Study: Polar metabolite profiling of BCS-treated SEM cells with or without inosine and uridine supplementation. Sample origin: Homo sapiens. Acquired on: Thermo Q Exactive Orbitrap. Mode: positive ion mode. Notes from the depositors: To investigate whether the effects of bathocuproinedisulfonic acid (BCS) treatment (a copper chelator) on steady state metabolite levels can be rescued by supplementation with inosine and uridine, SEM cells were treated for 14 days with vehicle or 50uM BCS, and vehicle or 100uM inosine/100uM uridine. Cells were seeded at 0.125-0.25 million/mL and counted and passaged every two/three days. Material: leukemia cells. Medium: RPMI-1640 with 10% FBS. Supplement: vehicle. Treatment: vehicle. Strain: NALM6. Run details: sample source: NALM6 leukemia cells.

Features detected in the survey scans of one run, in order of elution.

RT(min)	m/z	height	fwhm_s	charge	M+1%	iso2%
10.63	269.211	6.7e4	7	-	-	-
10.63	100.076	6.6e4	22	-	-	-
10.63	117.102	6.6e4	13	-	-	-
10.63	160.097	6.5e4	9	-	-	-
10.63	438.220	6.4e4	12	-	-	-
10.63	105.110	6.2e4	25	-	-	-
10.65	246.985	7.8e5	56	-	-	-
10.65	187.000	4.1e5	19	-	-	-
10.65	484.276	3.1e5	19	1	27	-
10.65	470.114	2.4e5	20	-	-	-
10.65	443.067	2.4e5	33	-	-	-
10.65	448.022	1.2e5	23	-	-	-
10.65	142.086	7.2e4	19	-	-	-
10.65	182.081	6.2e4	33	-	-	-
10.65	213.039	5.7e4	11	-	-	-
10.65	407.081	5.2e4	7	-	-	-
10.67	441.066	4.1e5	36	-	-	-
10.67	257.077	3.4e5	6	-	-	-
10.67	263.087	2.8e5	15	-	-	-
10.67	163.071	8.0e4	18	-	-	-
10.67	106.086	7.9e4	86	-	-	-
10.67	237.164	7.7e4	28	-	-	-
10.67	304.033	7.7e4	33	-	-	-
10.67	268.967	6.5e4	22	-	-	-
10.67	403.118	6.0e4	28	-	-	-
10.67	193.054	5.7e4	8	-	-	-
10.69	442.098	8.5e4	18	-	-	-
10.69	435.075	7.3e4	12	-	-	-
10.69	147.080	6.6e4	146	-	-	-
10.69	152.071	6.6e4	80	-	-	-
10.69	130.086	6.4e4	40	-	-	-
10.69	154.086	5.9e4	13	-	-	-
10.70	447.018	8.1e5	26	-	-	-
10.70	461.996	1.2e5	27	-	-	-
10.70	334.984	1.1e5	27	-	-	-
10.70	506.257	6.6e4	149	-	-	-
10.70	248.983	6.3e4	13	-	-	-
10.72	446.022	2.0e5	29	-	-	-
10.72	404.024	1.0e5	25	-	-	-
10.72	435.219	6.0e4	20	-	-	-
10.72	183.102	5.9e4	45	-	-	-
10.72	143.045	5.4e4	22	-	-	-
10.74	462.992	4.9e5	26	1	16	-
10.74	329.032	8.8e4	13	-	-	-
10.74	542.116	7.6e4	39	-	-	-
10.74	281.027	7.1e4	7	-	-	-
10.74	431.079	7.0e4	30	-	-	-
10.74	412.962	6.1e4	6	-	-	-
10.74	323.060	5.6e4	8	-	-	-
10.74	294.115	5.6e4	8	-	-	-
10.76	482.997	1.3e5	27	-	-	-
10.76	354.083	1.2e5	20	-	-	-
10.76	290.145	1.1e5	14	-	-	-
10.76	299.037	9.1e4	22	-	-	-
10.76	404.103	9.0e4	12	-	-	-
10.76	233.015	8.4e4	39	-	-	-
10.76	424.088	8.2e4	18	-	-	-
10.76	129.102	7.3e4	162	-	-	-
10.76	95.060	5.8e4	15	-	-	-
10.78	181.008	4.5e5	32	-	-	-
10.78	333.043	4.0e5	40	-	-	-
10.78	291.082	1.1e5	22	-	-	-
10.78	409.059	1.0e5	16	-	-	-
10.78	560.126	9.8e4	20	-	-	-
10.78	128.143	9.2e4	132	-	-	-
10.78	113.023	6.8e4	20	-	-	-
10.78	308.988	5.6e4	5	-	-	-
10.80	330.029	2.7e5	30	-	-	-
10.80	230.027	1.3e5	46	-	-	-
10.80	408.006	8.3e4	18	-	-	-
10.80	349.016	7.5e4	18	-	-	-
10.80	163.050	6.5e4	21	-	-	-
10.80	160.097	6.1e4	6	-	-	-
10.80	752.513	5.8e4	18	-	-	-
10.80	234.061	5.6e4	11	-	-	-
10.82	238.038	2.6e5	14	-	-	-
10.82	88.112	2.3e5	118	-	-	-
10.82	426.103	7.4e4	16	-	-	-
10.82	158.118	5.5e4	14	-	-	-
10.84	340.080	1.1e5	7	-	-	-
10.84	598.000	8.4e4	22	-	-	-
10.84	313.064	8.1e4	9	-	-	-
10.84	144.138	5.8e4	15	-	-	-
10.84	349.075	5.6e4	12	-	-	-
10.84	274.274	5.3e4	11	-	-	-
10.86	392.062	1.1e5	42	-	-	-
10.86	212.067	7.0e4	12	-	-	-
10.86	345.081	6.1e4	13	-	-	-
10.86	768.079	5.9e4	8	-	-	-
10.86	189.051	5.7e4	25	-	-	-
10.86	396.198	5.5e4	42	-	-	-
10.86	118.065	5.4e4	13	-	-	-
10.88	291.032	3.5e5	14	-	-	-
10.88	328.087	2.6e5	19	-	-	-
10.88	432.055	1.8e5	20	-	-	-
10.88	449.034	1.5e5	13	-	-	-
10.88	212.106	6.1e4	13	-	-	-
10.90	746.097	3.8e5	28	1	26	-
10.90	338.071	2.6e5	23	-	-	-
10.90	303.032	2.5e5	13	-	-	-
10.90	427.100	2.5e5	28	-	-	-
10.90	233.027	2.3e5	19	-	-	-
10.90	444.079	1.9e5	11	-	-	-
10.90	364.098	1.9e5	12	-	-	-
10.90	450.066	1.4e5	23	-	-	-
10.90	740.010	1.2e5	14	-	-	-
10.90	174.998	1.1e5	18	-	-	-
10.90	518.257	8.9e4	216	-	-	-
10.90	214.032	8.3e4	47	-	-	-
10.90	203.062	7.5e4	39	-	-	-
10.90	525.090	7.1e4	11	-	-	-
10.90	322.295	6.7e4	14	-	-	-
10.90	360.053	5.9e4	12	-	-	-
10.90	247.088	5.7e4	20	-	-	-
10.90	389.070	5.6e4	6	-	-	-
10.90	263.054	5.3e4	11	-	-	-
10.90	200.128	5.3e4	7	-	-	-
10.92	477.085	2.7e5	31	1	25	-
10.92	359.058	1.0e5	40	-	-	-
10.92	320.060	6.7e4	15	-	-	-
10.92	255.008	6.6e4	15	-	-	-
10.92	458.113	5.6e4	29	-	-	-
10.94	445.110	1.2e5	33	-	-	-
10.94	407.081	6.8e4	24	-	-	-
10.94	308.090	6.7e4	49	-	-	-
10.94	157.170	6.5e4	13	-	-	-
10.94	171.096	6.4e4	19	-	-	-
10.94	761.990	6.2e4	7	-	-	-
10.94	426.124	6.2e4	14	-	-	-
10.94	823.929	6.2e4	11	-	-	-
10.94	193.008	5.6e4	12	-	-	-
10.94	117.102	5.4e4	18	-	-	-
10.96	617.822	4.3e5	58	-	-	-
10.96	706.368	2.7e5	44	-	-	-
10.96	706.655	8.3e4	9	-	-	-
10.96	351.054	8.1e4	15	-	-	-
10.96	144.029	6.7e4	29	-	-	-
10.96	790.621	6.3e4	18	-	-	-
10.96	236.057	6.2e4	9	-	-	-
10.98	229.045	1.6e5	15	-	-	-
10.98	507.098	1.4e5	20	-	-	-
10.98	529.080	9.9e4	12	-	-	-
10.98	211.019	8.7e4	15	-	-	-
10.98	495.095	6.9e4	13	-	-	-
11.00	307.077	5.3e5	13	-	-	-
11.00	190.035	5.0e5	85	-	-	-
11.00	823.762	1.0e5	19	-	-	-
11.00	416.000	7.3e4	141	-	-	-
11.00	269.211	6.6e4	32	-	-	-
11.00	251.046	5.7e4	16	-	-	-
11.00	548.504	5.7e4	14	-	-	-
11.00	142.050	5.6e4	13	-	-	-
11.02	170.092	8.2e5	109	-	-	-
11.02	231.061	1.4e5	49	-	-	-
11.02	82.014	1.1e5	20	-	-	-
11.02	166.065	7.6e4	14	-	-	-
11.02	620.168	6.9e4	11	-	-	-
11.02	269.038	6.4e4	11	-	-	-
11.02	391.087	5.4e4	19	-	-	-
11.04	366.066	7.0e5	20	1	14	-
11.04	195.025	4.5e5	15	1	14	18
11.04	225.072	4.1e5	60	-	-	-
11.04	156.991	2.1e5	16	-	-	-
11.04	228.975	1.9e5	12	-	-	-
11.04	590.089	1.9e5	15	-	-	-
11.04	705.795	1.6e5	8	-	-	-
11.04	613.158	1.2e5	13	-	-	-
11.04	157.988	1.2e5	14	-	-	-
11.04	270.001	1.1e5	13	-	-	-
11.04	199.015	8.0e4	15	-	-	-
11.04	264.054	7.0e4	21	-	-	-
11.04	100.039	6.9e4	14	-	-	-
11.04	230.971	6.3e4	9	-	-	-
11.06	340.087	1.8e5	26	-	-	-
11.06	236.051	1.5e5	14	-	-	-
11.06	125.038	1.1e5	19	-	-	-
11.06	345.042	1.1e5	39	-	-	-
11.06	117.113	8.0e4	20	-	-	-
11.06	570.457	7.5e4	22	-	-	-
11.06	229.973	7.4e4	11	-	-	-
11.06	310.310	7.1e4	18	-	-	-
11.06	328.109	6.1e4	16	-	-	-
11.06	196.060	5.6e4	11	-	-	-
11.08	619.165	2.8e5	13	-	-	-
11.08	175.144	2.1e5	19	-	-	-
11.08	310.086	9.5e4	12	-	-	-
11.10	277.102	8.3e5	9	1	11	-
11.10	257.076	7.8e5	6	-	-	-
11.10	278.087	7.6e5	5	-	-	-
11.10	249.108	7.2e5	9	-	-	-
11.10	321.092	6.5e5	8	-	-	-
11.10	322.076	6.1e5	20	1	14	-
11.10	239.066	5.1e5	5	-	-	-
11.10	275.087	5.0e5	8	-	-	-
11.10	247.092	4.8e5	9	-	-	-
11.10	319.077	4.8e5	5	-	-	-
11.10	185.092	4.6e5	5	-	-	-
11.10	232.081	4.3e5	5	-	-	-
11.10	296.097	4.0e5	5	-	-	-
11.10	213.087	3.1e5	9	-	-	-
